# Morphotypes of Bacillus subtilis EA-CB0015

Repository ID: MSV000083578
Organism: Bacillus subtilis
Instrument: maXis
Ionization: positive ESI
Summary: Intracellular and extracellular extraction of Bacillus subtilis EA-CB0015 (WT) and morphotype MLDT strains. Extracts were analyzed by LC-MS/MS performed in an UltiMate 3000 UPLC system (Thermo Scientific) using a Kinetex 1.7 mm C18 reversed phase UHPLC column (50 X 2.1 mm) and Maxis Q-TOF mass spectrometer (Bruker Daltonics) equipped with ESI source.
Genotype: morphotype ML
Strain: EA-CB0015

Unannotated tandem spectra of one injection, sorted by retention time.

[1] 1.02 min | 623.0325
274.9315 5
287.9451 5
289.9423 7
290.9257 5
291.9409 6
311.9464 5
329.9535 5
331.9534 10
333.9455 6
351.9604 8
352.9423 5
353.9536 6
373.9652 5
393.9703 22
395.9666 5
413.9762 13
415.9715 15
416.9582 5
455.9864 23
457.9837 9
475.9940 26
477.9888 42
478.9804 6
540.0045 100
541.0059 13
558.0165 36
559.0185 6
623.0310 87

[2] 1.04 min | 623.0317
274.9322 4
287.9463 4
289.9431 7
290.9308 5
291.9383 4
329.9574 4
331.9531 12
333.9486 5
351.9598 8
373.9652 5
393.9689 23
395.9643 4
413.9772 14
415.9712 12
455.9863 21
457.9812 6
475.9924 24
477.9885 37
478.9893 5
540.0058 100
541.0098 13
558.0153 30
559.0208 4
623.0314 95

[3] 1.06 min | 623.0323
125.9952 3
269.9361 5
287.9473 4
289.9425 7
290.9241 4
291.9384 4
311.9481 4
329.9557 4
331.9537 11
333.9483 4
349.9621 3
351.9584 10
353.9550 6
373.9647 4
393.9706 23
395.9660 4
413.9761 14
415.9723 14
455.9857 21
457.9840 8
475.9940 22
477.9893 37
478.9884 5
540.0057 100
541.0070 10
558.0164 33
559.0202 4
623.0321 91

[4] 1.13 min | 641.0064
159.0771 6
208.9739 8
222.9642 7
435.9836 9
451.1124 8
455.9887 7
520.0146 6
535.1493 6
601.9339 9
602.0260 100
603.0396 19

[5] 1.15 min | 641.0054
126.0005 6
138.1381 5
215.0551 6
227.9572 5
345.9734 6
415.8370 5
431.2017 5
497.9249 6
498.8940 5
518.0138 9
540.0011 10
561.9128 6
582.0203 11
602.0209 100
603.0172 25
621.9784 5
622.0346 11
640.9997 7

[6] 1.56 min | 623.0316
269.9369 5
274.9312 4
287.9463 5
289.9425 8
290.9255 4
291.9394 5
329.9562 4
331.9531 12
333.9494 5
351.9578 10
353.9521 4
373.9637 4
393.9693 24
395.9680 5
413.9745 15
415.9719 15
416.9579 3
455.9855 23
457.9835 7
475.9937 23
476.9965 4
477.9883 40
478.9872 6
540.0063 100
541.0093 13
558.0165 36
559.0189 5
623.0323 92

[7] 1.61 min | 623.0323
125.9936 4
269.9359 5
287.9467 5
289.9429 8
290.9275 4
291.9381 4
309.9506 4
329.9579 4
331.9538 13
333.9489 4
351.9593 11
353.9552 5
373.9635 5
393.9693 26
395.9650 5
413.9772 14
415.9709 17
455.9866 24
457.9826 7
475.9931 24
476.9933 4
477.9882 43
478.9868 5
540.0055 100
541.0066 13
558.0166 36
559.0191 4
623.0319 95

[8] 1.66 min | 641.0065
233.0695 7
351.9639 7
451.9954 9
455.9832 9
518.0040 16
542.0035 6
582.0192 22
601.9297 9
602.0269 100
602.9716 6
603.0253 23
637.9801 8
641.0011 10

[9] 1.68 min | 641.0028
136.0657 7
183.0749 9
289.0245 7
348.0953 8
350.9530 9
394.9530 7
456.9922 9
493.0829 8
520.0018 8
534.2358 7
582.0076 14
601.9572 19
602.0250 100
603.0455 13
604.0259 7
637.9874 7

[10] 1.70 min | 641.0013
129.1066 6
157.0005 6
199.1313 6
213.9434 7
234.9194 5
252.9906 5
304.9231 5
368.9330 9
374.0160 7
376.9199 6
413.0528 5
423.8974 6
437.7998 7
442.9956 6
448.0472 5
457.9944 6
468.7796 5
507.0880 7
518.0006 14
519.0076 5
540.0120 7
540.9962 6
562.0251 10
581.9664 6
602.0215 100
603.0172 13
637.9723 7

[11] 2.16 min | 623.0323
125.9930 4
269.9361 4
287.9470 5
289.9433 8
290.9289 4
291.9379 4
311.9468 4
329.9555 4
331.9531 13
333.9495 5
351.9582 9
353.9536 5
373.9648 4
391.9733 3
393.9692 23
395.9675 4
413.9759 13
415.9722 12
455.9865 20
457.9831 5
475.9922 23
477.9881 35
478.9875 3
540.0048 100
541.0083 13
558.0166 34
559.0168 4
623.0317 86

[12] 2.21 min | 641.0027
180.0652 6
204.0387 7
286.9229 5
293.9320 6
310.9797 5
318.1700 5
422.8749 5
455.9922 5
474.9369 5
477.2081 6
495.0828 5
518.0414 6
535.1354 7
582.0196 15
602.0248 100
603.0206 22
637.9767 6

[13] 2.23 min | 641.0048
125.9974 5
244.0332 6
289.9655 6
412.9191 7
446.8463 6
462.0888 6
509.2074 6
518.0154 13
519.9969 8
528.2733 5
540.0042 7
542.0047 6
578.0648 6
582.0223 13
602.0220 100
603.0323 9
622.0275 6
622.2936 6
637.9615 9
638.9825 7

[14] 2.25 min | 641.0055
164.9365 6
187.0639 7
216.1368 5
337.0607 5
340.0032 7
362.0271 5
376.1871 6
434.0005 5
435.9801 5
474.8972 6
477.9946 5
486.3168 5
498.2903 5
499.9917 5
518.0116 12
537.9897 5
540.0142 10
541.0394 5
562.0026 9
582.0209 13
599.8903 5
599.9861 5
601.9290 5
602.0175 100
602.9122 5
603.0192 8
622.0208 5
623.0182 6

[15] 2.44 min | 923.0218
146.0709 2
226.0222 3
259.0940 2
279.0883 3
301.0721 100
302.0733 16
303.0596 2
357.9760 2
452.9467 2
677.9784 2
790.0102 3
887.7119 2
923.0179 35

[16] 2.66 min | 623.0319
125.9945 3
269.9358 4
287.9464 5
289.9424 8
290.9264 5
291.9380 4
329.9572 4
331.9530 13
333.9498 5
351.9578 10
353.9539 5
373.9641 6
391.9727 4
393.9694 23
395.9666 4
411.9789 4
413.9768 16
415.9716 16
416.9596 3
455.9863 22
457.9838 8
475.9942 25
477.9884 41
478.9858 5
540.0056 100
541.0083 13
558.0148 37
623.0323 92

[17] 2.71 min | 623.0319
204.9751 4
269.9357 4
274.9325 4
287.9476 5
289.9423 9
290.9257 5
291.9368 4
331.9529 15
333.9480 5
351.9587 9
352.9467 4
353.9540 6
373.9630 5
391.9708 4
393.9687 25
395.9663 5
413.9761 16
415.9705 15
455.9860 21
457.9837 6
475.9934 25
477.9886 44
478.9892 5
540.0059 100
541.0070 12
558.0168 35
559.0185 5
623.0317 88

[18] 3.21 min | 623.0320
125.9941 3
269.9360 5
287.9486 5
289.9432 7
290.9253 5
291.9384 4
311.9481 3
329.9585 4
331.9527 14
333.9498 5
351.9597 9
353.9547 5
373.9642 4
393.9697 24
395.9669 5
411.9830 4
413.9753 16
415.9709 15
455.9859 22
457.9844 6
475.9930 25
477.9880 41
478.9908 4
540.0052 100
541.0082 14
558.0168 36
559.0175 4
623.0312 91

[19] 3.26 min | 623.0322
269.9365 4
287.9479 4
289.9421 9
291.9390 4
311.9467 4
329.9562 5
331.9539 14
333.9492 4
349.9614 3
351.9585 8
353.9544 5
373.9608 4
391.9720 3
393.9701 26
395.9669 4
413.9744 15
415.9713 14
455.9871 21
457.9817 6
475.9930 26
477.9883 39
478.9903 4
540.0052 100
541.0098 11
558.0163 34
559.0182 4
623.0322 92

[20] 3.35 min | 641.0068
102.0545 4
136.0585 5
181.1030 5
216.0114 5
242.1258 4
265.1520 5
278.1364 5
300.1544 5
327.9977 5
330.1660 5
352.9723 5
371.0186 4
393.1315 5
393.9712 6
409.0385 5
477.9988 5
487.2966 7
492.8130 5
509.9839 6
517.9863 6
519.9926 6
562.0037 10
563.0092 4
601.9326 5
602.0176 100
603.0205 14
619.9592 6
641.0013 8

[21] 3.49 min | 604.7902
166.1186 4
188.0728 7
189.0746 4
196.0870 5
205.0990 8
213.0887 6
216.1476 4
229.1308 4
238.0766 4
245.1114 5
259.0504 4
283.1319 4
302.1480 100
303.1531 21
304.1512 4
340.0009 5
367.0987 5
384.9348 6
394.9058 5
397.2031 4
411.0250 4
416.2185 4
440.2146 6
457.0067 4
476.9742 4
496.1807 4
512.2108 14
559.1274 5

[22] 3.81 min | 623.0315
125.9950 5
247.9328 4
269.9377 5
274.9341 4
287.9482 4
289.9440 8
290.9279 4
291.9370 4
329.9564 5
331.9530 12
333.9471 4
351.9589 10
352.9419 4
353.9545 5
373.9640 5
393.9706 24
395.9671 5
413.9763 17
415.9725 15
455.9861 20
457.9838 7
475.9926 24
477.9884 40
478.9833 6
540.0065 100
541.0078 14
558.0178 37
623.0323 96

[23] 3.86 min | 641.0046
183.0464 8
255.1361 6
293.1422 6
298.2117 7
358.9528 9
422.1903 7
428.9883 7
463.7993 8
476.9618 7
602.0217 100
603.0168 31
622.0340 7
625.1343 7

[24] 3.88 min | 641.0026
136.0800 9
208.1283 7
231.1377 7
302.9795 7
326.1754 7
359.9256 7
454.0016 7
455.9914 16
496.0304 7
496.9594 13
541.9998 8
572.1534 8
601.9506 11
602.0276 100
603.0230 24
637.9746 8
638.9795 7
640.9935 13

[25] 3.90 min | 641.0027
120.0839 5
245.0857 6
262.1143 8
267.1051 5
268.9280 6
279.1314 5
296.1637 6
317.1415 5
324.0305 6
332.9451 6
396.8903 5
456.9985 6
457.9559 7
534.2077 5
546.8561 5
562.0051 7
574.8950 5
582.0109 10
582.9319 6
599.9719 6
602.0250 100
603.0186 13
619.0923 5
637.9780 5

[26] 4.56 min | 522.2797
107.0531 7
136.0781 100
147.0476 6
184.1091 7
184.2066 55
202.0834 6
208.1121 6
209.0944 10
209.1898 26
212.1036 18
226.0823 7
233.0939 14
234.0938 8
250.1167 11
261.0882 20
278.1147 21
281.1237 8
295.2367 6
299.1336 10
313.2486 11
316.1601 8
323.2334 6
375.1331 6
389.1455 5
392.1581 6
409.2825 8
465.3024 6
507.3235 8

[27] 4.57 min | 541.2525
119.0873 3
136.0786 4
149.0416 3
233.0809 4
257.0698 3
266.0817 3
316.0634 4
327.6711 3
338.6676 4
378.1112 3
396.2072 3
399.6837 3
402.7113 4
430.0987 3
501.2266 3
510.7345 4
514.7354 3
518.2325 3
518.7653 4
523.2429 5
524.2460 6
526.2449 7
526.7526 6
532.2480 18
532.7477 17
533.2452 11
533.7496 5
541.2524 100

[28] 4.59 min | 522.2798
107.0535 11
132.0824 8
136.0779 100
167.0855 9
184.0714 9
184.1059 11
184.2069 69
185.2109 9
208.1099 10
209.0579 8
209.1911 22
212.1041 30
226.0841 12
233.0934 19
250.1188 24
261.0876 13
271.2387 14
278.1133 24
281.1239 9
295.2406 8
298.1501 8
299.1348 21
316.1619 8
320.1274 9
323.1365 9
323.2270 8
392.1576 9
410.1671 8

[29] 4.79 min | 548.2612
115.0893 5
136.0783 13
136.9428 5
219.0749 7
267.0714 5
267.0973 5
299.0653 5
361.1642 5
362.1983 5
370.2924 9
378.1154 5
401.6861 5
410.1961 5
424.7199 5
431.0793 8
449.2307 6
477.2401 7
480.2508 5
481.7360 5
494.0026 6
531.7294 9
533.2538 5
534.2672 6
534.7352 5
539.7486 23
540.2529 6
541.2325 5
548.2620 100

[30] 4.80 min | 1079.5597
228.1948 3
232.1308 3
251.1769 3
260.0926 3
394.1166 3
527.2238 3
548.2855 6
548.7667 7
602.1910 4
710.6325 3
721.8833 3
726.3432 4
845.9749 3
846.8415 3
890.1556 4
930.1165 3
935.8782 3
988.9458 3
1041.5743 4
1059.5815 3
1076.5015 3
1076.6095 5
1079.5531 100

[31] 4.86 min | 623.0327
269.9370 4
287.9479 5
289.9432 5
290.9287 4
291.9365 4
311.9478 4
329.9553 4
331.9534 13
333.9476 4
351.9563 11
353.9564 4
373.9619 4
391.9746 4
393.9697 25
395.9636 5
413.9766 14
414.9631 4
415.9718 15
455.9873 20
457.9825 6
475.9927 25
477.9874 45
478.9890 5
540.0060 100
541.0082 11
558.0164 35
559.0170 5
623.0320 91

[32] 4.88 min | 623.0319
269.9368 5
287.9451 5
289.9436 8
290.9276 5
291.9372 4
331.9526 12
333.9525 4
351.9592 11
353.9537 5
371.9642 4
373.9632 5
393.9679 20
395.9644 5
413.9752 16
415.9730 16
455.9869 18
457.9811 7
475.9938 25
477.9878 42
478.9870 5
540.0052 100
541.0092 12
558.0164 34
623.0310 96

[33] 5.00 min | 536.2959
107.0534 14
119.0493 17
136.0794 100
167.0483 12
167.0855 13
181.0980 12
191.0797 11
202.0878 12
205.0997 13
209.0936 11
212.1035 36
212.2373 59
213.2427 10
233.0923 15
237.2178 12
243.1136 11
250.1207 17
261.0912 15
264.1002 15
278.1183 15
281.1071 12
281.1242 13
299.1331 23
316.1593 19
323.2659 12
368.2852 15
375.1336 14
409.1725 16

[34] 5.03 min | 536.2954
107.0552 9
136.0786 100
137.0812 16
147.0452 10
184.1080 11
202.0841 9
209.0574 10
209.0937 12
212.1019 36
212.2392 67
213.2424 14
233.0956 16
237.2229 23
243.1122 10
250.1184 29
261.0901 14
264.1019 10
278.1115 22
279.1172 12
299.1370 16
299.2631 14
316.1648 14
323.1329 10
375.1368 12
392.1628 17
437.3146 12
455.3218 12
486.1624 10

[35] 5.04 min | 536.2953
136.0409 7
136.0779 100
137.0778 8
147.0488 7
167.0487 9
167.0821 15
181.0990 13
184.1120 12
209.0932 11
212.1033 21
212.2361 52
214.2441 7
233.0919 18
237.2183 24
243.1058 12
278.1120 28
279.1175 7
281.1184 13
295.1424 7
298.1471 9
299.1246 10
323.2744 8
341.2759 13
350.1399 8
368.2894 12
375.1299 8
392.1530 16
393.1229 8

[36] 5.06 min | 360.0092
101.9580 6
102.0951 5
106.0537 6
118.0873 5
122.0565 7
132.1049 15
163.0112 6
173.1205 8
174.0146 5
175.1097 7
179.1375 5
206.9740 5
223.9575 5
228.0757 6
237.2347 6
256.2640 53
257.2690 9
272.2209 9
298.9114 5
299.1908 6
300.2855 100
301.2912 10
344.3173 10

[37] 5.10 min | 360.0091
95.0512 8
95.0888 16
102.0618 7
106.0562 11
109.1063 12
113.0994 8
121.0739 7
123.1098 7
146.1205 15
186.8982 7
203.1247 7
212.0101 9
212.2381 33
214.1464 9
217.1154 8
235.2102 10
245.1504 7
252.2216 7
256.2636 79
257.2684 7
271.2243 15
281.0168 8
292.9290 9
294.2497 10
300.2886 100
301.2877 8
307.0103 8
341.2564 8

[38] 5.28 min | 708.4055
102.0583 28
115.0901 34
144.0662 6
185.0973 8
187.1436 35
198.1237 36
201.1257 15
223.2045 9
226.1190 100
227.1194 15
231.0951 22
240.2310 32
244.1346 7
309.1571 8
327.1664 22
330.1663 13
342.2628 29
343.2808 6
352.2456 7
370.2562 48
371.2545 10
426.2374 6
461.2383 6
484.3364 8
558.2924 9
575.3144 20
607.3007 10
608.3115 6

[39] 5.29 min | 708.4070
102.0584 29
115.0895 46
116.0922 7
169.1361 10
187.1427 11
198.1256 18
201.1256 7
226.1193 100
227.1239 12
231.0978 18
240.2329 24
241.2350 7
244.1319 8
268.1264 6
309.1549 7
312.1559 6
325.1857 6
327.1663 14
330.1666 15
342.2587 21
350.2026 7
370.2588 22
371.2528 6
484.3370 9
558.2907 6
575.3159 8
576.3098 6
686.3550 7

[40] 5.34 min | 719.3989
102.0596 59
115.0900 96
116.0898 11
169.1361 22
187.1435 11
198.1264 23
205.1956 12
208.1131 10
223.2083 28
226.1185 100
227.1220 15
237.2249 10
240.2330 64
241.2355 17
268.1284 12
324.2540 16
325.2517 13
327.1695 22
342.2584 54
370.2570 85
371.2646 15
392.2304 11
506.3175 32
526.2705 12
534.7712 18
542.7444 11
575.3109 12
719.3986 22

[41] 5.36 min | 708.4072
102.0597 30
115.0897 61
116.0921 5
169.1342 11
187.1456 19
198.1253 22
201.1236 7
203.1071 6
213.0870 7
226.1195 100
227.1165 8
231.0967 16
240.2303 33
244.1260 8
309.1545 12
327.1619 24
330.1628 10
342.2597 26
352.2483 6
370.2571 35
371.2634 10
437.1940 11
523.7748 8
524.2808 6
558.2937 11
575.3173 12
576.3219 5
607.3149 7

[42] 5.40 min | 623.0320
125.9948 4
204.9757 4
269.9364 4
287.9494 6
289.9428 7
290.9261 4
291.9378 4
311.9448 5
329.9593 4
331.9532 12
333.9481 5
351.9582 9
353.9554 4
373.9609 4
391.9740 4
393.9700 23
395.9667 4
413.9753 16
415.9705 14
455.9873 19
457.9824 6
475.9936 25
477.9882 36
478.9898 5
540.0051 100
541.0074 12
558.0173 35
623.0312 89

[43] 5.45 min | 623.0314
245.9364 4
269.9361 4
287.9456 6
289.9424 9
290.9271 5
291.9399 4
311.9460 4
329.9556 5
331.9542 12
333.9465 4
351.9585 8
353.9546 5
373.9638 5
393.9699 22
395.9678 4
411.9777 4
413.9759 15
415.9703 15
455.9861 20
457.9842 7
475.9933 24
477.9884 42
478.9882 6
540.0054 100
541.0082 12
558.0166 37
559.0225 5
623.0326 90

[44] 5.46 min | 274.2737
102.0967 5
106.0887 9
107.0854 4
125.1065 6
131.0915 4
145.0984 4
158.0876 4
174.9413 5
197.1174 5
203.0590 5
230.2403 6
250.0446 4
256.2603 27
257.2657 4
272.1964 5
274.2715 100

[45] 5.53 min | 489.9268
95.0922 13
102.0603 100
107.0902 20
115.0907 32
119.0537 12
136.0770 13
181.0957 18
197.1261 11
209.0913 15
219.2134 11
226.1194 11
237.2221 14
243.1110 13
253.1265 16
254.2470 13
259.0993 11
260.1427 23
338.2637 11
355.1203 12
393.1615 15
415.1696 14
415.6740 14
432.6828 11
433.1720 12
441.1817 10
441.6978 13
477.2108 17
485.7124 18

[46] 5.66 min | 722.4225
102.0600 35
115.0897 65
187.1451 13
188.1470 11
198.1259 38
201.1238 11
203.1018 9
226.1190 100
227.1180 17
229.1214 11
231.0986 41
244.1297 9
268.2650 44
309.1490 17
325.1826 9
327.1631 30
330.1664 16
370.2938 31
380.2793 12
398.2879 52
399.2894 13
440.2448 10
512.3694 10
523.7809 14
558.2906 13
575.3311 10
719.8790 12
722.4193 10

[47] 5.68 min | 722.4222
102.0592 17
115.0896 49
144.0681 6
169.1362 9
183.1157 6
187.1464 12
198.1234 23
203.1013 10
226.1188 100
227.1218 10
229.1145 6
231.0984 17
233.2261 6
268.2620 28
309.1526 7
327.1662 16
328.1689 5
330.1696 10
352.2910 7
370.2927 25
371.2943 8
398.2889 27
461.2401 6
512.3651 8
524.2839 8
558.2891 10
575.3207 6
722.4250 9

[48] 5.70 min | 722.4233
102.0596 18
115.0901 40
167.0864 7
169.1376 6
198.1257 35
226.1200 100
227.1200 9
230.1104 5
231.0991 21
244.1337 6
268.2357 5
268.2654 25
269.2674 5
309.1525 13
327.1640 9
330.1670 6
350.2076 6
370.2966 17
380.2780 6
398.2870 35
512.3674 6
558.3150 6
559.3068 6
575.3120 18
576.3188 5
607.3007 6
622.0416 7
708.9080 6

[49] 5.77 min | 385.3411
95.0904 7
97.1023 2
109.1070 5
111.0933 4
112.0760 4
129.0757 4
129.1049 53
130.0901 100
131.0934 6
135.1250 3
137.1402 2
147.0839 4
147.1151 45
148.1198 3
174.1095 2
180.9810 3
194.1943 3
242.9072 2
251.1141 3
251.1548 3
256.2365 3
256.2615 3
322.3072 3
323.1838 3
352.9500 2
359.8428 3
367.3342 4
385.3404 9

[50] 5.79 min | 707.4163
101.0764 6
102.0598 22
115.0895 50
169.1317 8
187.1449 10
198.1238 23
199.1321 6
203.1000 13
208.1041 5
226.1176 100
227.1218 9
231.0989 21
309.1528 9
310.1549 6
327.1622 13
340.2804 7
366.2595 5
368.2745 33
482.3535 8
483.3658 5
524.2825 6
558.2892 9
575.3040 6
576.3262 6
607.3065 9
644.0116 6
698.4151 5
704.3641 6

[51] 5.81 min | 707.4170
102.0593 31
115.0907 63
169.1332 9
183.1127 6
187.1469 19
198.1223 24
201.1280 11
202.1247 6
226.1199 100
227.1218 12
230.1130 7
231.0969 30
309.1583 16
310.1612 7
327.1651 25
330.1656 16
340.2811 7
350.2014 7
368.2776 40
369.2832 9
482.3504 10
523.7869 9
558.2888 16
559.2947 6
575.3157 13
576.3160 7
607.3163 6
707.4109 7
